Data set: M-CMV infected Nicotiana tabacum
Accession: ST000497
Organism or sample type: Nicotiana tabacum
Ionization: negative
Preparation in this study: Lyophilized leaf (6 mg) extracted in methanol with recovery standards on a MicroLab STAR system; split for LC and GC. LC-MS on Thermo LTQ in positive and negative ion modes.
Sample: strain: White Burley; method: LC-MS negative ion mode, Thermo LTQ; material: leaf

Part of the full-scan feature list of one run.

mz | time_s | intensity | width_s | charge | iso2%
191.0 | 33 | 2.4e5 | 2 | 1 | -
173.0 | 34 | 3.0e4 | 2 | 1 | -
95.1 | 34 | 8.2e3 | 5 | - | -
132.9 | 35 | 3.9e6 | 3 | 1 | -
194.9 | 35 | 2.1e5 | 2 | 1 | 9
230.9 | 35 | 1.0e5 | 2 | - | -
266.8 | 35 | 9.0e4 | 2 | 1 | -
115.1 | 35 | 5.3e4 | 3 | 1 | -
292.8 | 35 | 1.1e4 | 2 | - | -
233.0 | 35 | 5.7e3 | 4 | - | -
275.0 | 36 | 8.3e4 | 3 | 1 | -
103.1 | 36 | 6.4e4 | 3 | - | -
144.9 | 36 | 3.3e4 | 3 | - | -
117.2 | 36 | 1.9e4 | 3 | - | -
259.1 | 36 | 9.4e3 | 3 | - | -
357.1 | 36 | 8.5e3 | 3 | - | -
274.1 | 36 | 2.6e4 | 3 | - | -
266.2 | 36 | 1.9e4 | 3 | - | -
351.1 | 36 | 6.2e3 | 3 | - | -
146.0 | 37 | 1.9e5 | 2 | 1 | 1
333.2 | 37 | 2.7e4 | 2 | 1 | 15
244.0 | 37 | 1.4e4 | 2 | - | -
307.0 | 37 | 1.3e4 | 2 | 1 | 26
288.9 | 37 | 1.2e4 | 4 | 1 | -
97.0 | 37 | 3.2e5 | 3 | - | -
191.0 | 37 | 2.6e5 | 2 | 1 | 2
135.0 | 37 | 1.5e5 | 2 | - | -
209.0 | 37 | 9.5e4 | 2 | - | -
99.0 | 37 | 7.6e4 | 2 | 1 | -
105.1 | 37 | 2.9e4 | 2 | - | -
81.0 | 37 | 2.5e4 | 2 | - | -
277.0 | 37 | 1.6e4 | 1 | 1 | -
201.0 | 37 | 8.9e3 | 2 | - | -
83.1 | 37 | 8.9e3 | 2 | - | -
181.9 | 37 | 8.7e3 | 3 | - | -
268.9 | 37 | 6.9e3 | 3 | 1 | -
279.0 | 37 | 6.8e3 | 2 | - | -
129.1 | 37 | 6.4e3 | 2 | - | -
254.0 | 38 | 1.7e4 | 1 | - | -
197.9 | 38 | 1.5e4 | 2 | 1 | -
171.0 | 38 | 6.8e3 | 3 | - | -
247.0 | 38 | 6.4e3 | 5 | - | -
234.0 | 38 | 5.9e3 | 2 | - | -
125.0 | 38 | 2.2e5 | 3 | 1 | 1
135.9 | 38 | 2.8e4 | 2 | - | -
137.9 | 38 | 1.3e4 | 2 | - | -
136.9 | 38 | 7.9e3 | 2 | - | -
210.0 | 38 | 4.9e4 | 2 | 1 | 18
236.9 | 38 | 1.3e4 | 2 | - | -
226.0 | 38 | 8.9e3 | 3 | - | -
236.0 | 38 | 8.4e3 | 2 | - | -
238.9 | 38 | 7.5e3 | 2 | - | -
336.8 | 38 | 7.5e3 | 2 | - | -
438.7 | 38 | 7.2e3 | 2 | - | -
437.7 | 38 | 6.5e3 | 2 | - | -
162.9 | 39 | 3.9e5 | 2 | 1 | 11
263.8 | 39 | 8.0e4 | 2 | 1 | 20
131.0 | 39 | 4.5e4 | 2 | - | -
565.7 | 39 | 2.0e4 | 2 | - | -
770.5 | 39 | 9.2e3 | 3 | 1 | -
130.0 | 39 | 8.0e3 | 3 | - | -
539.8 | 39 | 5.1e3 | 2 | - | -
161.9 | 39 | 1.3e5 | 3 | - | -
262.8 | 39 | 5.9e4 | 2 | - | -
261.9 | 39 | 3.6e4 | 2 | - | -
364.8 | 39 | 3.5e4 | 2 | - | -
363.7 | 39 | 3.5e4 | 2 | - | -
465.8 | 39 | 3.1e4 | 2 | 1 | -
464.7 | 39 | 2.3e4 | 2 | - | -
566.7 | 39 | 2.1e4 | 2 | 1 | -
362.7 | 39 | 2.1e4 | 2 | - | -
667.6 | 39 | 1.3e4 | 2 | 1 | -
768.6 | 39 | 1.2e4 | 2 | 1 | -
463.9 | 39 | 1.2e4 | 4 | - | -
704.6 | 39 | 1.1e4 | 2 | 1 | -
666.6 | 39 | 1.1e4 | 2 | - | -
501.7 | 39 | 1.1e4 | 2 | - | -
467.8 | 39 | 1.0e4 | 2 | 1 | 23
400.7 | 39 | 1.0e4 | 2 | - | -
603.8 | 39 | 1.0e4 | 2 | 1 | -
502.8 | 39 | 9.9e3 | 2 | 1 | -
568.7 | 39 | 9.8e3 | 2 | 1 | -
602.7 | 39 | 8.4e3 | 2 | - | -
367.0 | 39 | 8.2e3 | 4 | - | -
869.4 | 39 | 8.1e3 | 2 | 1 | -
767.5 | 39 | 7.3e3 | 2 | - | -
970.4 | 39 | 6.7e3 | 3 | 1 | -
669.6 | 39 | 6.7e3 | 2 | 1 | -
805.5 | 39 | 6.4e3 | 2 | 1 | -
871.5 | 39 | 6.4e3 | 2 | - | -
401.8 | 39 | 6.4e3 | 3 | - | -
504.9 | 39 | 6.2e3 | 3 | 1 | -
972.5 | 39 | 6.1e3 | 2 | 1 | -
605.9 | 39 | 6.1e3 | 2 | 1 | -
601.5 | 39 | 5.1e3 | 3 | - | -
123.9 | 40 | 3.1e5 | 4 | - | -
361.8 | 40 | 1.6e4 | 2 | - | -
108.0 | 40 | 1.1e4 | 4 | - | -
360.6 | 40 | 8.4e3 | 3 | - | -
703.7 | 40 | 6.6e3 | 3 | - | -
299.8 | 40 | 5.1e3 | 2 | - | -
287.0 | 40 | 1.7e4 | 3 | 1 | 15
246.0 | 40 | 8.2e3 | 3 | - | -
388.0 | 40 | 5.8e3 | 3 | - | -
249.1 | 41 | 1.6e5 | 2 | 1 | 4
286.0 | 41 | 3.2e4 | 3 | - | -
145.1 | 41 | 2.9e4 | 3 | - | -
248.1 | 41 | 2.5e4 | 3 | - | -
268.0 | 41 | 1.9e4 | 3 | 1 | -
149.1 | 41 | 1.2e4 | 8 | - | -
285.0 | 41 | 1.0e4 | 3 | - | -
381.3 | 41 | 9.1e3 | 2 | - | -
118.2 | 41 | 7.4e3 | 3 | - | -
636.2 | 41 | 7.0e3 | 2 | - | -
245.0 | 41 | 6.9e3 | 2 | - | -
449.0 | 41 | 6.8e3 | 2 | 1 | -
270.0 | 41 | 6.6e3 | 3 | - | -
511.0 | 41 | 6.3e3 | 1 | 1 | -
267.0 | 41 | 5.9e3 | 3 | - | -
370.0 | 41 | 5.9e3 | 2 | - | -
386.9 | 41 | 5.4e3 | 4 | - | -
380.3 | 41 | 5.4e3 | 2 | - | -
186.1 | 41 | 4.4e5 | 2 | 1 | 3
185.2 | 41 | 1.4e5 | 3 | - | -
373.1 | 41 | 8.0e4 | 2 | 1 | 9
191.1 | 41 | 5.8e4 | 2 | 1 | 7
97.0 | 41 | 5.1e4 | 17 | - | -
372.3 | 41 | 3.8e4 | 2 | - | -
232.1 | 41 | 3.8e4 | 2 | 1 | -
411.1 | 41 | 3.4e4 | 2 | 1 | 15
184.3 | 41 | 3.4e4 | 3 | - | -
222.1 | 41 | 3.3e4 | 2 | - | -
366.1 | 41 | 2.8e4 | 2 | - | -
224.0 | 41 | 1.9e4 | 3 | - | -
167.1 | 41 | 1.7e4 | 2 | - | -
410.1 | 41 | 1.6e4 | 2 | - | -
105.1 | 41 | 1.5e4 | 3 | 1 | -
404.0 | 41 | 1.3e4 | 2 | 1 | 21
332.2 | 41 | 1.3e4 | 2 | 1 | -
225.0 | 41 | 9.7e3 | 3 | - | -
166.1 | 41 | 9.1e3 | 2 | - | -
168.1 | 41 | 8.9e3 | 3 | - | -
371.2 | 41 | 8.2e3 | 2 | - | -
231.1 | 41 | 7.6e3 | 3 | - | -
104.1 | 41 | 6.6e3 | 4 | - | -
349.1 | 41 | 6.4e3 | 2 | 1 | -
305.1 | 41 | 6.2e3 | 2 | - | -
117.1 | 41 | 6.1e3 | 9 | - | -
433.1 | 41 | 6.0e3 | 2 | 1 | -
221.2 | 41 | 5.6e3 | 2 | - | -
122.1 | 41 | 5.3e3 | 4 | - | -
179.1 | 41 | 1.7e5 | 3 | 1 | 2
133.0 | 41 | 5.6e4 | 5 | - | -
242.0 | 41 | 4.0e4 | 3 | 1 | 6
99.0 | 41 | 1.8e4 | 10 | - | -
215.1 | 41 | 8.1e3 | 2 | - | -
341.1 | 41 | 5.4e3 | 5 | - | -
403.0 | 41 | 5.3e3 | 5 | - | -
278.9 | 42 | 1.1e4 | 3 | 1 | 14
121.1 | 42 | 7.4e3 | 24 | - | -
151.2 | 42 | 6.8e3 | 3 | - | -
87.0 | 42 | 2.0e4 | 3 | - | -
207.9 | 42 | 1.3e4 | 2 | - | -
222.9 | 42 | 1.1e4 | 4 | - | -
103.1 | 42 | 6.1e3 | 7 | - | -
360.3 | 43 | 7.7e3 | 3 | - | -
398.7 | 43 | 5.6e3 | 6 | 1 | -
135.0 | 44 | 4.1e4 | 3 | - | -
91.0 | 44 | 3.8e4 | 5 | - | -
298.7 | 44 | 1.1e4 | 6 | 1 | -
137.0 | 44 | 6.4e3 | 5 | - | -
160.9 | 44 | 1.3e5 | 8 | - | -
355.1 | 44 | 6.4e3 | 3 | - | -
200.8 | 44 | 6.1e3 | 9 | - | -
260.8 | 45 | 3.2e4 | 7 | - | -
258.9 | 45 | 1.1e4 | 2 | - | -
114.2 | 45 | 7.0e3 | 3 | - | -
129.1 | 45 | 6.6e3 | 15 | - | -
415.2 | 45 | 1.8e4 | 2 | 1 | 5
253.0 | 46 | 1.1e4 | 2 | 1 | -
158.1 | 47 | 6.3e3 | 3 | - | -
119.0 | 48 | 9.0e3 | 24 | - | -
341.1 | 50 | 5.6e4 | 2 | 1 | 4
422.8 | 50 | 9.1e3 | 2 | - | -
404.1 | 50 | 6.3e3 | 2 | 1 | -
363.0 | 50 | 5.7e3 | 2 | - | -
116.1 | 52 | 2.3e4 | 3 | - | -
174.1 | 53 | 7.0e3 | 3 | - | -
329.1 | 57 | 1.1e4 | 2 | 1 | 6
222.7 | 60 | 2.2e4 | 20 | - | -
395.1 | 61 | 1.0e4 | 3 | 1 | 10
197.0 | 61 | 1.0e4 | 3 | - | -
151.0 | 64 | 2.9e5 | 2 | 1 | 5
343.1 | 64 | 7.8e3 | 2 | 1 | 26
268.7 | 64 | 7.8e3 | 4 | 1 | -
208.9 | 65 | 1.3e4 | 2 | - | -
312.7 | 65 | 7.3e3 | 2 | 1 | 8
268.9 | 65 | 6.5e3 | 3 | 1 | 17
405.1 | 65 | 5.7e3 | 2 | 1 | -
405.1 | 70 | 1.1e4 | 1 | 1 | 4
246.9 | 70 | 2.5e4 | 2 | 1 | -
123.2 | 70 | 1.0e4 | 2 | - | -
203.1 | 70 | 6.6e3 | 2 | 1 | -
218.0 | 71 | 1.2e5 | 2 | 1 | 5
309.1 | 71 | 1.2e4 | 2 | 1 | -
180.0 | 71 | 1.1e4 | 5 | 1 | -
168.0 | 73 | 2.9e4 | 3 | 1 | -
242.0 | 75 | 6.9e3 | 4 | 1 | -
244.0 | 76 | 2.2e4 | 3 | 1 | 6
459.0 | 77 | 6.0e3 | 2 | 1 | 6
297.1 | 77 | 7.4e3 | 2 | 1 | -
285.0 | 79 | 5.3e3 | 2 | 1 | 9
328.9 | 80 | 2.5e4 | 2 | 1 | 4
315.1 | 82 | 2.1e5 | 2 | 1 | 3
558.8 | 82 | 2.4e4 | 1 | 1 | 5
243.1 | 82 | 1.6e5 | 2 | 1 | 3
111.1 | 82 | 9.9e3 | 2 | - | -
289.0 | 82 | 5.2e3 | 2 | 1 | 19
306.0 | 83 | 3.1e4 | 2 | 1 | 6
279.1 | 83 | 1.1e4 | 2 | - | -
377.1 | 83 | 7.7e3 | 2 | 1 | 8
133.0 | 83 | 5.5e5 | 2 | 1 | -
130.2 | 84 | 4.4e4 | 3 | 1 | -
190.9 | 84 | 6.7e3 | 2 | - | -
341.1 | 85 | 1.1e4 | 2 | 1 | -
281.1 | 85 | 6.7e3 | 2 | 1 | -
218.1 | 86 | 7.0e4 | 2 | 1 | 2
315.1 | 86 | 1.3e4 | 2 | 1 | -
237.0 | 86 | 2.1e4 | 2 | 1 | 4
243.0 | 87 | 4.6e4 | 2 | 1 | 7
346.0 | 87 | 1.7e4 | 2 | 1 | 3
515.2 | 91 | 6.1e3 | 2 | 1 | 8
501.2 | 92 | 5.7e3 | 3 | 1 | 9
285.1 | 94 | 1.8e4 | 2 | 1 | 4
385.1 | 95 | 2.1e4 | 1 | 1 | 5
138.0 | 95 | 7.9e3 | 2 | - | -
282.1 | 95 | 3.8e4 | 1 | - | -
207.0 | 95 | 6.9e3 | 2 | 1 | -
299.0 | 96 | 3.5e4 | 2 | 1 | 3
353.0 | 96 | 5.9e3 | 3 | 1 | -
134.0 | 96 | 1.9e5 | 2 | 1 | -
197.0 | 96 | 3.7e4 | 2 | 1 | -
293.1 | 96 | 1.2e4 | 2 | 1 | 6
260.9 | 96 | 1.1e4 | 2 | 1 | -
373.0 | 97 | 9.6e3 | 2 | - | -
232.1 | 97 | 7.0e3 | 2 | - | -
331.1 | 98 | 7.7e4 | 1 | 1 | 3
293.2 | 99 | 1.8e4 | 2 | 1 | -
446.3 | 99 | 9.6e3 | 2 | - | -
309.1 | 100 | 2.5e4 | 2 | 1 | -
352.9 | 100 | 6.7e3 | 3 | 1 | -
154.0 | 100 | 6.6e3 | 2 | - | -
529.2 | 102 | 1.0e4 | 2 | - | -
355.0 | 103 | 1.2e4 | 1 | 1 | 7
330.1 | 103 | 1.2e4 | 2 | - | -
251.0 | 103 | 6.3e3 | 2 | 1 | -
136.0 | 104 | 6.1e3 | 4 | - | -
187.0 | 104 | 5.7e3 | 2 | - | -
385.1 | 106 | 7.7e3 | 2 | 1 | -
343.1 | 106 | 1.8e4 | 2 | 1 | -
307.1 | 108 | 1.0e4 | 2 | 1 | -
251.1 | 108 | 2.1e4 | 2 | 1 | -
146.0 | 110 | 5.9e3 | 33 | - | -
355.0 | 112 | 3.2e4 | 2 | 1 | 4
311.1 | 112 | 6.9e3 | 2 | 1 | -
155.1 | 112 | 6.4e3 | 2 | - | -
345.1 | 113 | 5.3e3 | 2 | 1 | -
172.0 | 115 | 1.4e5 | 2 | 1 | 1
171.1 | 115 | 6.3e4 | 2 | - | -
342.0 | 115 | 6.9e3 | 2 | - | -
170.1 | 115 | 4.8e4 | 2 | - | -
169.2 | 115 | 1.6e4 | 2 | - | -
337.1 | 116 | 4.2e4 | 2 | 1 | 3
353.1 | 116 | 5.1e3 | 2 | 1 | -
164.0 | 117 | 1.0e5 | 2 | 1 | -
353.0 | 121 | 6.7e3 | 4 | 1 | -
449.2 | 124 | 6.9e3 | 2 | 1 | 8
367.1 | 128 | 1.1e5 | 2 | 1 | 4
529.2 | 129 | 1.9e4 | 2 | 1 | 5
208.1 | 130 | 1.1e6 | 2 | 1 | 2
417.1 | 130 | 1.9e5 | 2 | 1 | 5
416.4 | 130 | 5.5e4 | 2 | - | -
254.0 | 130 | 1.7e4 | 2 | - | -
664.4 | 130 | 1.3e4 | 2 | 1 | 16
415.4 | 130 | 1.2e4 | 2 | - | -
439.3 | 130 | 1.2e4 | 2 | 1 | 13
648.4 | 130 | 1.1e4 | 2 | 1 | -
455.2 | 130 | 8.2e3 | 2 | 1 | 19
203.1 | 132 | 3.1e4 | 2 | 1 | -
337.1 | 137 | 1.1e4 | 2 | 1 | 4
368.0 | 137 | 1.0e4 | 2 | 1 | -
526.0 | 142 | 1.7e4 | 2 | 1 | 6
367.9 | 144 | 2.1e4 | 2 | 1 | 4
350.1 | 144 | 8.3e3 | 3 | 1 | -
299.1 | 145 | 1.3e4 | 2 | 1 | -
337.2 | 146 | 2.8e4 | 2 | 1 | 3
367.2 | 147 | 6.6e3 | 2 | - | -
421.1 | 148 | 2.3e4 | 2 | 1 | 7
194.9 | 148 | 1.2e4 | 2 | 1 | 11
514.9 | 149 | 1.9e4 | 2 | 1 | 8
351.1 | 150 | 3.2e4 | 2 | 1 | 4
349.1 | 150 | 5.8e3 | 2 | - | -
521.1 | 151 | 9.3e3 | 2 | 1 | 9
352.8 | 152 | 8.3e3 | 2 | 1 | -
191.0 | 152 | 1.8e4 | 2 | 1 | -
367.1 | 153 | 3.0e4 | 2 | 1 | 4
126.1 | 154 | 1.8e4 | 2 | 1 | -
467.2 | 154 | 1.8e4 | 2 | 1 | 10
285.0 | 155 | 6.2e3 | 2 | 1 | 6
146.0 | 156 | 5.3e3 | 45 | - | -
371.1 | 158 | 2.1e4 | 2 | 1 | 4
342.2 | 158 | 5.4e3 | 2 | 1 | -
354.8 | 159 | 1.2e4 | 2 | 1 | -
269.1 | 159 | 8.0e3 | 2 | 1 | -
311.1 | 159 | 5.4e3 | 3 | 1 | -
319.1 | 161 | 7.0e4 | 2 | 1 | 2
467.3 | 161 | 5.5e3 | 2 | 1 | -
431.2 | 162 | 1.9e4 | 2 | 1 | 6
619.1 | 162 | 5.8e3 | 3 | 1 | -
235.1 | 163 | 6.6e3 | 2 | - | -
319.1 | 165 | 4.4e4 | 2 | 1 | 8
367.2 | 165 | 6.3e3 | 2 | 1 | -
549.2 | 168 | 5.2e3 | 2 | 1 | -
514.9 | 169 | 8.0e3 | 2 | 1 | -
303.2 | 171 | 7.3e3 | 2 | 1 | -
473.0 | 172 | 9.1e3 | 3 | 1 | 6
387.0 | 174 | 1.6e4 | 3 | 1 | 14
686.4 | 175 | 9.3e4 | 2 | 1 | 10
293.2 | 176 | 7.5e3 | 2 | 1 | -
198.1 | 176 | 1.6e6 | 2 | 1 | 29
396.9 | 176 | 1.8e5 | 2 | 1 | -
398.9 | 176 | 1.2e5 | 2 | 1 | -
401.1 | 176 | 8.6e4 | 2 | 1 | 3
396.3 | 176 | 3.4e4 | 4 | - | -
602.1 | 176 | 1.8e4 | 2 | 1 | 10
419.2 | 176 | 1.3e4 | 3 | 1 | -
243.9 | 176 | 1.1e4 | 2 | 1 | -
282.0 | 176 | 9.9e3 | 3 | - | -
620.2 | 176 | 8.9e3 | 2 | 1 | -
421.2 | 176 | 8.8e3 | 2 | 1 | 30
636.2 | 176 | 8.6e3 | 2 | 1 | -
618.2 | 176 | 7.8e3 | 2 | 1 | -
234.1 | 176 | 7.7e3 | 2 | - | -
437.1 | 176 | 7.1e3 | 2 | - | -
823.0 | 176 | 6.4e3 | 2 | 1 | -
600.1 | 176 | 4.9e4 | 2 | 1 | -
821.1 | 176 | 1.0e4 | 2 | 1 | -
634.2 | 176 | 7.9e3 | 2 | 1 | -
819.1 | 176 | 6.0e3 | 2 | 1 | -
269.2 | 177 | 1.6e4 | 2 | 1 | -
470.0 | 177 | 8.6e3 | 2 | 1 | -
469.1 | 177 | 5.4e3 | 2 | - | -
702.3 | 177 | 1.2e5 | 2 | 1 | 11
681.1 | 179 | 2.9e4 | 2 | 1 | 8
855.2 | 179 | 7.4e3 | 2 | 1 | -
427.1 | 179 | 5.6e3 | 2 | 1 | -
331.1 | 180 | 6.2e3 | 2 | 1 | -
716.3 | 181 | 1.1e4 | 2 | 1 | 15
686.4 | 182 | 1.0e4 | 2 | 1 | -
215.1 | 182 | 5.6e3 | 2 | - | -
255.2 | 183 | 1.5e4 | 2 | 1 | -
485.4 | 184 | 9.6e3 | 3 | 1 | 8
716.3 | 185 | 1.7e4 | 2 | 1 | 13
551.3 | 185 | 7.8e3 | 2 | 1 | 12
686.3 | 185 | 7.1e4 | 2 | 1 | 10
385.2 | 185 | 3.9e4 | 2 | 1 | -
702.3 | 185 | 3.7e4 | 2 | 1 | 12
448.1 | 185 | 6.0e3 | 3 | - | -
387.2 | 188 | 6.8e4 | 2 | 1 | 5
430.8 | 188 | 4.3e4 | 2 | 1 | 6
869.4 | 188 | 7.9e3 | 2 | 1 | 13
630.0 | 190 | 5.4e3 | 2 | 1 | -
777.8 | 190 | 2.6e4 | 3 | 1 | -
242.0 | 191 | 4.1e5 | 2 | 1 | -
244.0 | 191 | 3.9e5 | 2 | 1 | 1
486.8 | 191 | 4.7e4 | 2 | 1 | -
484.8 | 191 | 3.0e4 | 2 | - | -
488.8 | 191 | 2.6e4 | 2 | 1 | -
777.9 | 191 | 2.3e4 | 3 | 1 | -
779.9 | 191 | 2.2e4 | 3 | 1 | 10
716.3 | 191 | 1.4e4 | 3 | 1 | 12
777.2 | 191 | 8.1e3 | 2 | - | -
839.4 | 192 | 6.1e3 | 2 | 1 | 14
457.0 | 192 | 6.7e3 | 2 | - | -
698.3 | 194 | 8.5e4 | 2 | 1 | 13
535.3 | 195 | 9.5e4 | 3 | 1 | 6
598.2 | 195 | 2.0e4 | 4 | 1 | 8
571.1 | 195 | 8.3e3 | 6 | 1 | -
413.3 | 196 | 1.2e4 | 4 | 1 | -
381.2 | 197 | 1.2e4 | 2 | 1 | -
475.2 | 199 | 9.1e3 | 2 | 1 | 9
805.5 | 199 | 9.0e3 | 2 | 1 | 12
837.3 | 200 | 1.4e4 | 2 | 1 | 17
821.3 | 201 | 2.7e4 | 2 | 1 | 13
819.3 | 206 | 6.0e3 | 2 | 1 | -
449.3 | 207 | 5.6e4 | 2 | 1 | 10
837.3 | 207 | 1.7e4 | 2 | 1 | 15
411.1 | 208 | 6.5e4 | 2 | 1 | 5
454.9 | 208 | 5.1e4 | 2 | 1 | -
911.1 | 208 | 1.8e4 | 2 | 1 | -
